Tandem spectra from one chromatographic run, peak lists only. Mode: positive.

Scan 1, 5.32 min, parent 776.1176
idx,m/z,Intensity
1,86.0975,0.29
2,120.0813,0.35
3,136.0767,0.16
4,191.1172,0.45
5,219.1118,0.86
6,231.1689,0.62
7,292.1295,0.19
8,332.1959,1.00
9,333.2012,0.18
10,445.2824,0.25

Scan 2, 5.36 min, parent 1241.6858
idx,m/z,Intensity
1,441.3076,1.00
2,730.9518,0.77
3,731.4531,0.66
4,734.3734,0.60
5,864.4510,0.76
6,920.9913,0.58
7,921.4943,0.58
8,1131.0717,0.74
9,1131.5775,0.63
10,1151.6964,0.90

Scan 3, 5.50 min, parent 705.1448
idx,m/z,Intensity
1,86.0981,0.12
2,136.0755,0.52
3,169.1352,0.12
4,183.1519,0.14
5,339.2094,0.16
6,365.1062,1.00
7,366.1123,0.17
8,410.2447,0.10
9,557.3067,0.10
10,688.3485,0.14

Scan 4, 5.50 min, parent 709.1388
idx,m/z,Intensity
1,70.0662,0.08
2,86.0955,0.09
3,136.0745,0.28
4,183.1504,0.07
5,231.1714,0.09
6,339.2047,0.13
7,365.1048,1.00
8,366.1089,0.19
9,470.2446,0.11
10,688.3455,0.09

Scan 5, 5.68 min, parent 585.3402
idx,m/z,Intensity
1,123.1172,0.32
2,202.1065,0.33
3,216.1238,0.23
4,324.2152,0.24
5,325.2233,0.06
6,331.1765,0.07
7,371.2191,1.00
8,372.2149,0.14
9,558.0169,0.19
10,585.3369,0.63

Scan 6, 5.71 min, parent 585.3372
idx,m/z,Intensity
1,115.0398,0.05
2,123.1160,0.16
3,159.0647,0.13
4,202.1062,0.06
5,216.1228,1.00
6,217.1254,0.20
7,355.2581,0.07
8,371.2192,0.21
9,558.0170,0.21
10,585.3396,0.36

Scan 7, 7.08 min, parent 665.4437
idx,m/z,Intensity
1,365.1050,0.05
2,622.0246,0.17
3,623.0257,0.04
4,665.4446,1.00

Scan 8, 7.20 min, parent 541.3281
idx,m/z,Intensity
1,86.0975,0.04
2,104.1072,0.35
3,146.9826,0.21
4,184.0747,0.03
5,339.2876,0.21
6,441.2265,0.03
7,485.2639,1.00
8,486.2660,0.12
9,539.3185,0.29
10,541.3215,0.03

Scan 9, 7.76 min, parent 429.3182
idx,m/z,Intensity
1,165.0897,0.22
2,429.3186,1.00

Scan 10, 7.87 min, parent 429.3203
idx,m/z,Intensity
1,165.0463,0.03
2,165.0914,0.40
3,261.0266,0.04
4,429.3178,1.00

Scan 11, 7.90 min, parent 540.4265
idx,m/z,Intensity
1,102.0921,0.13
2,123.1192,0.16
3,195.0854,0.05
4,283.2652,0.33
5,284.2621,0.05
6,340.3213,1.00
7,341.3224,0.25
8,366.3322,0.11
9,540.4249,0.39

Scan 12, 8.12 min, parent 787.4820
idx,m/z,Intensity
1,89.0584,0.06
2,133.0850,0.13
3,177.1118,0.07
4,184.0730,0.23
5,309.2802,0.83
6,310.2822,0.18
7,784.4671,0.07
8,784.9628,0.04
9,785.4612,0.04
10,787.4730,1.00

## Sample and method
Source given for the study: food metagenome
Acquired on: maXis
Method: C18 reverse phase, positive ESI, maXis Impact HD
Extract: ethanol-water
Material: beverage
Study: GFOP - Food - Plate1-26;28
Keywords: Food, Global FoodOmics, GFOP, Beverage
